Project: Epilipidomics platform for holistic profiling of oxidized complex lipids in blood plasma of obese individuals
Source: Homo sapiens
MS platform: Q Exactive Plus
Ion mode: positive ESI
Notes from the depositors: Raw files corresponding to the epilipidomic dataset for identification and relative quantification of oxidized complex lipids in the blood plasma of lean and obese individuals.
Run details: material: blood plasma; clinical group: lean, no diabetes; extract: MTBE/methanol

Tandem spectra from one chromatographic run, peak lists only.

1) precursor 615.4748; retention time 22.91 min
Ion m/z  Height
89.0603  100
186.7786  56
265.1734  61
544.9408  54

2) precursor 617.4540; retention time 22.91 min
Ion m/z  Height
68.9979  63
74.9133  61
86.0971  100
164.0587  53
168.8339  56
233.1303  64
436.9456  66
481.8655  71

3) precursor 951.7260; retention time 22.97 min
Ion m/z  Height
67.0550  60
69.0707  75
83.0863  55
91.0544  48
93.0703  69
95.0860  100
107.0864  50
109.1017  46
664.2693  47
677.0266  46

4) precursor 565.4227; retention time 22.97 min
Ion m/z  Height
57.0709  68
67.0549  56
69.0706  47
71.0863  59
81.0705  47
95.0859  100
282.2784  96
310.3112  79

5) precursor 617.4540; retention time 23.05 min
Ion m/z  Height
69.0706  62
73.0292  54
86.0973  89
176.1069  35
262.2529  100
263.2568  48
547.8616  37
603.6366  39

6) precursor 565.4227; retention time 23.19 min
Ion m/z  Height
57.0708  60
69.0708  67
71.0863  52
81.0706  54
83.0863  48
87.9790  44
95.0859  85
221.7417  39
282.2787  87
310.3103  100

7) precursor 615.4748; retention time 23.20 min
Ion m/z  Height
57.0708  82
69.0705  62
71.0863  100
81.0704  43
83.0863  54
85.1015  93
89.0601  63
95.0859  52
109.1015  46
342.3095  44

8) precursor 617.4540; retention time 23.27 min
Ion m/z  Height
68.1007  39
86.0970  100
95.0858  79
168.0794  43
423.0894  44
436.4951  39
468.6956  37

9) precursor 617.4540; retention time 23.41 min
Ion m/z  Height
66.0668  5
71.4434  100
79.8981  5
86.0972  13
86.8100  5
97.7036  19
97.7095  8
112.5620  5
322.5011  6

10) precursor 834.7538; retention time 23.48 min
Ion m/z  Height
67.0550  47
79.0550  40
81.0705  65
83.0864  53
85.1016  56
91.0580  100
93.0705  42
95.0860  83
109.1024  41
184.0725  43

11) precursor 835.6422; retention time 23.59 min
Ion m/z  Height
83.0862  61
91.0577  89
95.0862  56
156.0920  38
208.8159  38
227.9222  100

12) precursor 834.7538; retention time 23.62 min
Ion m/z  Height
67.0554  31
81.0704  76
86.0969  41
91.0577  100
95.0862  83
107.0858  42
109.1014  30
184.0739  56
299.0619  38
547.3724  36

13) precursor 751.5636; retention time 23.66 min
Ion m/z  Height
86.0970  100
87.1005  11
186.8327  6
227.9614  7
227.9883  6
256.2231  6
256.3068  6
276.7733  5

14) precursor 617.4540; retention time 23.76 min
Ion m/z  Height
54.0375  31
95.0860  32
247.1308  76
248.1341  100
460.3672  32
617.4557  39

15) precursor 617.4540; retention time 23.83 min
Ion m/z  Height
152.9582  38
247.1305  100
248.1349  79
274.3047  35
333.2519  42
370.3735  48
601.3530  38

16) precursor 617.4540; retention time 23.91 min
Ion m/z  Height
95.0859  91
159.0077  86
194.8426  95
272.7690  89
274.0125  80
598.6461  100

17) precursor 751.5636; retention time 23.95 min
Ion m/z  Height
86.0970  100
87.1002  13
227.9335  4

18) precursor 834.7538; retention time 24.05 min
Ion m/z  Height
71.0865  31
81.0704  44
91.0580  78
95.0861  47
112.8391  39
119.1280  35
184.0734  100
371.2946  43

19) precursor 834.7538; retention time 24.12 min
Ion m/z  Height
75.9474  49
81.0704  81
91.0581  73
98.9087  51
123.1166  48
184.0737  100
467.6975  60
520.0810  54

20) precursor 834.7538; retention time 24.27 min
Ion m/z  Height
81.0709  49
81.9905  42
91.0584  73
184.0725  100
185.1121  40
291.9568  50
299.0625  60

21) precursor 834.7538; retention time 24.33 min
Ion m/z  Height
91.0579  52
138.0888  26
162.8060  38
184.0737  100
827.0535  38

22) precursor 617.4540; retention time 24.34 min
Ion m/z  Height
69.0709  90
92.9499  69
114.9500  74
203.8244  75
266.2752  100
331.7561  96
378.3353  86

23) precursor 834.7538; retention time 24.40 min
Ion m/z  Height
91.0581  45
96.8660  27
126.9343  27
184.0733  100
206.0358  29
255.7416  32

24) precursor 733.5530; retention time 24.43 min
Ion m/z  Height
55.0187  6
57.0707  15
71.0863  15
74.9907  8
83.0860  5
85.1017  9
102.9852  50
120.9956  100
121.9985  7
193.0159  7

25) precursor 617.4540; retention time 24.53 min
Ion m/z  Height
146.0861  86
186.0635  94
258.2018  96
447.8882  95
501.9888  100
543.0165  95

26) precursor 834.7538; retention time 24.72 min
Ion m/z  Height
91.0578  82
184.0731  100
334.0002  62
497.7074  47
600.7061  57

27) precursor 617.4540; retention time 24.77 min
Ion m/z  Height
69.9103  73
86.0973  100
89.0601  88
97.1015  87
124.1490  77
210.8440  67
278.3380  65
383.3345  74
523.6416  74

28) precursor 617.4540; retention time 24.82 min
Ion m/z  Height
69.0708  85
146.1703  83
212.2472  85
248.8172  77
407.8120  87
605.8495  100

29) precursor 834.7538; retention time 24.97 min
Ion m/z  Height
86.9359  53
91.0580  75
182.9535  50
184.0729  100
279.7774  62
550.9252  57

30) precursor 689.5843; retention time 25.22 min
Ion m/z  Height
95.0677  56
171.7931  56
194.2218  52
290.6944  54
304.9861  55
319.2252  92
320.2285  100
453.2300  53
498.4403  64
517.2714  53
